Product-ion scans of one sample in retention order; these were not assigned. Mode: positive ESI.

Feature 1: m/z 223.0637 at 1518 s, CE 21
223.0634; 1000 / 177.0115; 146 / 76.0301; 140 / 109.8422; 138 / 79.0200; 129

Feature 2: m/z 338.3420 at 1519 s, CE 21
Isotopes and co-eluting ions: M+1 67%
338.3415; 1000 / 203.0853; 906 / 329.7239; 188 / 237.2672; 162 / 95.1207; 159

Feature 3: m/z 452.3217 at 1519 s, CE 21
90.1036; 1000 / 279.5185; 999 / 118.0789; 975 / 158.3103; 953 / 60.5438; 855 / 113.7116; 836 / 66.0407; 814

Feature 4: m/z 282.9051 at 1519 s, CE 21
75.0425; 1000 / 224.8748; 947 / 202.0663; 841 / 52.0505; 748

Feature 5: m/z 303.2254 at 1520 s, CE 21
102.1279; 1000 / 86.7277; 468 / 229.7211; 429 / 225.1481; 414 / 56.4629; 408 / 124.8903; 399 / 198.6011; 393 / 114.3917; 375 / 63.8127; 372 / 116.3224; 367 / 63.3494; 355 / 63.2096; 353 / 64.6302; 335

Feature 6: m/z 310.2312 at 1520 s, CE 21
310.2310; 1000 / 207.1856; 580 / 125.1075; 271 / 301.8829; 191 / 89.0281; 167

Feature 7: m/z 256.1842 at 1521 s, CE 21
256.1841; 1000 / 194.0090; 125 / 93.0361; 20

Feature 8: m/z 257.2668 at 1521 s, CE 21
257.2668; 1000 / 128.8700; 91

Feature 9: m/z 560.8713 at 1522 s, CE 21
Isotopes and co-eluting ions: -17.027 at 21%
158.9640; 1000 / 125.0496; 870 / 65.9005; 862 / 98.9033; 855 / 183.0757; 820 / 76.9987; 816

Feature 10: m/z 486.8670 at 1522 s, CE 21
123.6734; 1000 / 225.1010; 958 / 295.7080; 928 / 245.6061; 875 / 188.7144; 870 / 232.1665; 840

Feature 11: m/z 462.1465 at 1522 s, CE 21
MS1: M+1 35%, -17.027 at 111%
203.0851; 1000 / 137.8498; 207 / 130.8990; 194 / 82.4914; 182 / 85.2517; 178 / 176.6702; 156 / 238.4943; 151 / 65.8372; 150

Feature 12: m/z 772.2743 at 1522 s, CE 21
772.2755; 1000 / 221.0844; 445 / 330.9254; 399 / 341.7015; 380 / 522.7644; 372 / 430.7375; 365 / 399.0643; 365 / 174.1443; 347 / 676.0114; 347 / 387.8123; 340 / 629.1680; 336 / 162.1045; 295

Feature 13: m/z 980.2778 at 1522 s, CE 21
203.0858; 1000 / 928.2228; 182 / 490.7177; 180 / 157.0878; 168 / 183.8131; 161

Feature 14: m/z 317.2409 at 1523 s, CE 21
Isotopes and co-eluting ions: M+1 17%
102.1280; 1000 / 216.2249; 332 / 175.8058; 298 / 102.1242; 262 / 78.0589; 258

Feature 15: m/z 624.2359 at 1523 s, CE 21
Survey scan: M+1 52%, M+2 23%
203.0850; 1000 / 624.2352; 705 / 221.0847; 338 / 369.1225; 312 / 295.1031; 300 / 239.0946; 280 / 443.2443; 246 / 199.8108; 231 / 476.7716; 224 / 325.7728; 220 / 73.8785; 218

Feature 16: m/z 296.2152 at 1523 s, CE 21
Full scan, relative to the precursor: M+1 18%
296.2156; 1000 / 203.0855; 437 / 207.1854; 325 / 125.1074; 207 / 90.9767; 107 / 247.0349; 76 / 159.9492; 70 / 128.0205; 66 / 285.6933; 66 / 55.0205; 63

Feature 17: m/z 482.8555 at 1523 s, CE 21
105.1501; 1000 / 59.1690; 852 / 326.9700; 814 / 75.3138; 802 / 117.6939; 792 / 116.1192; 792 / 53.8424; 788 / 90.2991; 753 / 98.4783; 717

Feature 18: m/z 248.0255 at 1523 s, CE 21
248.0251; 1000 / 199.7861; 202 / 79.9113; 171 / 56.0462; 164 / 64.0321; 164 / 60.0075; 160 / 64.9914; 153

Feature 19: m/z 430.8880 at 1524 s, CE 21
158.9643; 1000 / 430.8885; 583 / 98.9841; 422 / 159.1200; 398 / 100.0978; 384

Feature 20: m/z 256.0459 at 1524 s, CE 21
256.0460; 1000 / 194.0094; 710 / 203.0849; 513 / 138.8310; 105 / 175.9022; 100 / 237.1385; 90 / 68.0947; 89 / 64.9974; 88 / 118.0822; 83 / 76.9602; 80

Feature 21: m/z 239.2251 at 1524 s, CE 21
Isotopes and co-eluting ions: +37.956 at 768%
102.1277; 1000 / 89.0600; 624 / 90.9767; 523 / 102.1021; 521 / 136.1693; 512 / 141.0513; 507

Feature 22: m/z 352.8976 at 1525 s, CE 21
203.0856; 1000 / 54.9075; 193 / 57.9298; 193 / 161.8801; 184 / 97.1017; 182 / 166.0637; 175 / 160.0004; 172 / 216.1508; 164 / 53.0069; 162 / 62.0312; 155

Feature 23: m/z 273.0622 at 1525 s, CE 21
121.9339; 1000

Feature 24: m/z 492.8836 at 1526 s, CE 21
102.1277; 1000 / 158.9641; 557 / 492.8839; 380 / 356.9093; 204 / 182.0733; 189 / 389.2311; 179 / 339.8025; 178 / 82.9534; 163

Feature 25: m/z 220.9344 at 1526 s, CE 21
203.0861; 1000 / 90.9769; 810 / 220.9346; 245 / 189.8302; 197 / 183.8299; 180 / 186.0860; 171

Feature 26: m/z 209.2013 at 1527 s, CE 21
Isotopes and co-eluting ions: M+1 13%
209.2011; 1000 / 203.0853; 114 / 121.1157; 22 / 59.9142; 20 / 56.0718; 20 / 141.8972; 20 / 130.9499; 19 / 140.0947; 19

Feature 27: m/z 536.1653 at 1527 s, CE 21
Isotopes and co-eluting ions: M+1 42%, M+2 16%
202.0779; 1000 / 536.1638; 519 / 281.0511; 224 / 415.0338; 222 / 299.0619; 209 / 107.8772; 154 / 161.9420; 152 / 493.2560; 146 / 273.7295; 133

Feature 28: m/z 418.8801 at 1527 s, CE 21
202.0779; 1000 / 292.8308; 217 / 172.8742; 202 / 69.9364; 194 / 84.9538; 192 / 92.1125; 180

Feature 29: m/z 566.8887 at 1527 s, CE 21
202.0773; 1000 / 102.0527; 163 / 175.1503; 151 / 80.9741; 130 / 66.9680; 125

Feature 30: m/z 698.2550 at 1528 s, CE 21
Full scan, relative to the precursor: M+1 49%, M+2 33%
202.0776; 1000 / 698.2570; 973 / 295.1026; 473 / 221.0843; 418 / 369.1221; 370 / 239.0954; 293 / 299.0607; 239 / 509.5765; 227 / 203.0837; 224 / 681.2211; 211 / 642.4404; 187 / 517.0411; 184 / 135.8332; 171

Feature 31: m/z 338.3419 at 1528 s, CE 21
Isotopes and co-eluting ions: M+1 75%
338.3418; 1000 / 202.0777; 754 / 203.0811; 283 / 173.1375; 204 / 131.8260; 201

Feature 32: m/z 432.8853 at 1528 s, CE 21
202.0777; 1000 / 98.9844; 287 / 81.0788; 183 / 256.1185; 171 / 356.1997; 165 / 161.1335; 163 / 50.0151; 151

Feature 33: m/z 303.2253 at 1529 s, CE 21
202.0778; 1000 / 102.1278; 485 / 63.9105; 223 / 140.0684; 204 / 66.0926; 201 / 266.0753; 195 / 205.8276; 186 / 141.8413; 183 / 159.9213; 174

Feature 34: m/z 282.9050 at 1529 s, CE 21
202.0777; 1000 / 203.0843; 191 / 55.9159; 180 / 276.0290; 164 / 202.7930; 151 / 79.9242; 138

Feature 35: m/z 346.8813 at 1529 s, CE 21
202.0775; 1000 / 80.9479; 221 / 69.4776; 149 / 196.9961; 138 / 65.1082; 135 / 54.5604; 134 / 146.6507; 130 / 79.5928; 127 / 108.3690; 127

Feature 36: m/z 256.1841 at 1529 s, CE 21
256.1840; 1000 / 194.0091; 99 / 171.1403; 16 / 95.9140; 16 / 234.0362; 15 / 128.8618; 15

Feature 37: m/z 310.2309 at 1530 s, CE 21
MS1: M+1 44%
310.2304; 1000 / 93.0424; 198 / 185.9120; 180 / 235.9427; 174 / 95.9275; 154

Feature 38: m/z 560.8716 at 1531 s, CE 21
158.9643; 1000 / 424.8953; 967 / 66.0347; 738 / 365.0961; 671 / 312.0659; 666 / 520.0107; 620

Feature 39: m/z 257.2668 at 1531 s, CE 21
257.2669; 1000 / 203.0858; 491

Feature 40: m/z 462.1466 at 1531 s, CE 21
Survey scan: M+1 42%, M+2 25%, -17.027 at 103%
204.8791; 1000 / 271.8470; 979 / 267.7214; 955 / 427.1934; 936 / 232.0200; 923 / 129.8841; 860 / 182.1705; 812

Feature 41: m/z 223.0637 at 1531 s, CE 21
203.0856; 1000 / 223.0629; 882 / 88.9607; 177 / 92.1205; 161 / 105.1033; 152

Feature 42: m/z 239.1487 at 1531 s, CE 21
102.1278; 1000 / 239.1474; 490 / 154.9761; 377

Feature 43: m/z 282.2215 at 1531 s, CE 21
203.0851; 1000 / 282.2220; 540 / 90.9767; 290 / 115.9107; 162 / 56.9514; 154 / 58.9466; 149 / 262.7601; 149

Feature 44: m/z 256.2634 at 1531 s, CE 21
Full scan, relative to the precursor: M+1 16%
256.2635; 1000 / 194.0092; 115 / 213.1307; 15 / 217.8464; 14 / 81.9058; 14 / 87.8711; 14 / 82.9530; 14 / 140.1396; 13 / 52.9305; 13

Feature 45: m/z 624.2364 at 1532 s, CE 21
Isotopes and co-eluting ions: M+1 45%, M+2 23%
624.2373; 1000 / 221.0843; 428 / 423.7815; 368 / 91.9864; 344 / 384.6540; 344 / 439.2639; 342 / 236.2966; 331 / 225.7750; 330 / 322.3027; 329 / 179.1290; 320 / 212.1253; 312 / 214.9957; 302 / 80.0003; 296

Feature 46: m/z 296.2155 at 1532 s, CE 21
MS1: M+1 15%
296.2153; 1000 / 207.1855; 510 / 203.0854; 423 / 125.1075; 208 / 90.9767; 65 / 215.0906; 59

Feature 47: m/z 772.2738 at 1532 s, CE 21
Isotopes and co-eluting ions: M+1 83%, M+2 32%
772.2725; 1000 / 202.0887; 975 / 225.0428; 763 / 231.1876; 624 / 152.1421; 577 / 483.8117; 570 / 676.2233; 567 / 168.8586; 544 / 209.9705; 544 / 422.3490; 530

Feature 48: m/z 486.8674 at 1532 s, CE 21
75.7316; 1000 / 82.3952; 943 / 96.3382; 937 / 82.5779; 932 / 87.0054; 917 / 257.8632; 835 / 59.7538; 829

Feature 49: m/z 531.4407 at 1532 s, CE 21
412.3489; 1000 / 69.9522; 916 / 200.2184; 873 / 183.0480; 814

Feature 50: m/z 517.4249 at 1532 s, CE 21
203.0850; 1000 / 226.0561; 186 / 82.0522; 185 / 466.2658; 183

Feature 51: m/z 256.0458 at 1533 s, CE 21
256.0463; 1000 / 194.0093; 660 / 249.8027; 72 / 58.9167; 70

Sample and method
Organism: Homo sapiens; human cytomegalovirus
Mass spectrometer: Thermo Orbitrap Exploris 240
Preparation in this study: Cells scraped in cold 50% methanol, two chloroform extractions, dried under nitrogen, resuspended in chloroform:methanol:isopropanol 1:1:1. Reversed-phase Kinetex C18 LC, Orbitrap Exploris 240, positive mode.
Dose: 100 ug/mL
Treatment: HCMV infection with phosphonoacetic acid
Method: positive mode, reversed phase C18
Strain: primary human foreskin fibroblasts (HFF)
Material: cultured primary fibroblast cells
Time: 72 hours post infection
Data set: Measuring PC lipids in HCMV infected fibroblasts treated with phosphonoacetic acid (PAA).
